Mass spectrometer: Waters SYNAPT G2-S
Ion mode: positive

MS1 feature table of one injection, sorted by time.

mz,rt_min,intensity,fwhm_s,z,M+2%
421.217,6.73,1.1e3,33,-,-
121.066,6.73,1.1e3,16,-,-
379.210,6.73,1.0e3,38,-,-
229.124,6.79,3.8e3,17,-,-
287.139,6.79,2.7e3,17,-,-
421.184,6.79,2.7e3,36,-,-
173.133,6.79,2.4e3,82,-,-
137.133,6.79,1.6e3,38,-,-
169.103,6.79,1.3e3,55,-,-
303.195,6.79,9.0e2,63,-,-
287.163,6.79,7.4e2,49,-,-
391.172,6.85,3.9e3,29,-,-
359.183,6.85,3.9e3,33,-,-
193.122,6.85,2.8e3,67,-,-
425.214,6.85,1.8e3,38,-,-
539.282,6.85,1.7e3,17,-,-
283.169,6.85,1.7e3,33,-,-
509.234,6.85,1.6e3,33,-,-
333.167,6.85,1.6e3,46,-,-
149.133,6.93,2.4e3,84,-,-
355.208,6.93,2.3e3,16,-,-
267.171,6.93,2.0e3,29,-,-
375.214,6.93,1.6e3,29,-,-
265.179,6.93,1.6e3,58,-,-
537.266,6.93,1.4e3,25,-,-
414.269,6.93,1.2e3,111,-,-
521.271,6.93,9.8e2,29,-,-
409.220,6.99,3.3e3,29,-,-
277.216,6.99,2.8e3,12,-,-
251.201,6.99,2.6e3,25,-,-
455.226,6.99,2.5e3,37,-,-
309.205,6.99,2.4e3,22,-,-
517.238,6.99,2.2e3,29,-,-
427.230,6.99,1.7e3,22,-,-
243.211,6.99,1.5e3,37,-,-
163.149,7.07,3.1e3,22,-,-
251.164,7.07,3.0e3,24,-,-
199.148,7.07,2.9e3,17,-,-
523.251,7.07,1.6e3,29,-,-
371.258,7.07,1.6e3,41,-,-
215.180,7.07,1.4e3,58,-,-
347.184,7.07,1.3e3,70,-,-
513.233,7.07,1.0e3,29,-,-
563.281,7.07,8.7e2,34,-,-
365.229,7.07,7.7e2,29,-,-
507.218,7.07,6.7e2,25,-,-
471.219,7.07,5.7e2,29,-,-
377.230,7.13,3.6e3,17,-,-
141.019,7.13,3.2e3,21,-,-
301.144,7.13,2.9e3,29,-,-
325.162,7.13,2.9e3,29,-,-
379.245,7.13,2.8e3,25,-,-
393.224,7.13,2.5e3,67,-,-
483.254,7.13,2.2e3,12,-,-
283.134,7.13,2.1e3,21,-,-
319.151,7.13,1.9e3,75,-,-
435.237,7.13,1.6e3,21,-,-
273.148,7.13,1.4e3,29,-,-
331.190,7.13,1.3e3,25,-,-
364.215,7.13,9.0e2,12,-,-
259.094,7.13,6.3e2,24,-,-
555.309,7.22,2.2e3,24,-,-
467.224,7.22,2.0e3,33,-,-
308.207,7.22,8.7e2,24,-,-
190.933,7.22,5.0e2,60,-,-
339.178,7.28,2.6e3,20,-,-
523.288,7.28,1.8e3,29,-,-
140.991,7.28,3.6e2,35,-,-
419.241,7.33,3.4e3,37,-,-
383.167,7.33,2.7e3,15,-,-
401.232,7.33,1.2e3,24,-,-
635.375,7.33,1.1e3,12,-,-
177.165,7.33,5.6e2,35,-,-
203.180,7.41,3.5e3,34,-,-
249.185,7.41,3.3e3,17,-,-
469.241,7.41,1.9e3,62,-,-
383.204,7.41,1.3e3,29,-,-
271.189,7.41,1.0e3,17,-,-
140.994,7.41,7.2e2,69,-,-
419.203,7.47,3.2e3,17,-,-
495.255,7.47,2.1e3,37,-,-
281.187,7.47,2.0e3,17,-,-
464.283,7.47,1.2e3,25,1,-
421.257,7.47,6.6e2,28,-,-
184.887,7.47,6.0e2,48,-,-
295.227,7.47,4.8e2,25,-,-
537.303,7.55,3.3e3,17,-,-
405.225,7.55,2.0e3,21,-,-
397.183,7.55,1.6e3,21,-,-
231.137,7.55,1.0e3,28,-,-
497.272,7.55,6.2e2,23,-,-
507.252,7.55,5.7e2,21,-,-
149.024,7.55,5.0e2,65,-,-
245.226,7.61,1.0e3,25,-,-
433.184,7.61,8.7e2,12,-,-
181.072,7.61,4.4e2,56,-,-
243.885,7.61,3.6e2,61,-,-
319.186,7.61,2.7e2,48,-,-
144.992,7.61,2.5e2,32,-,-
209.117,7.69,1.8e3,20,-,-
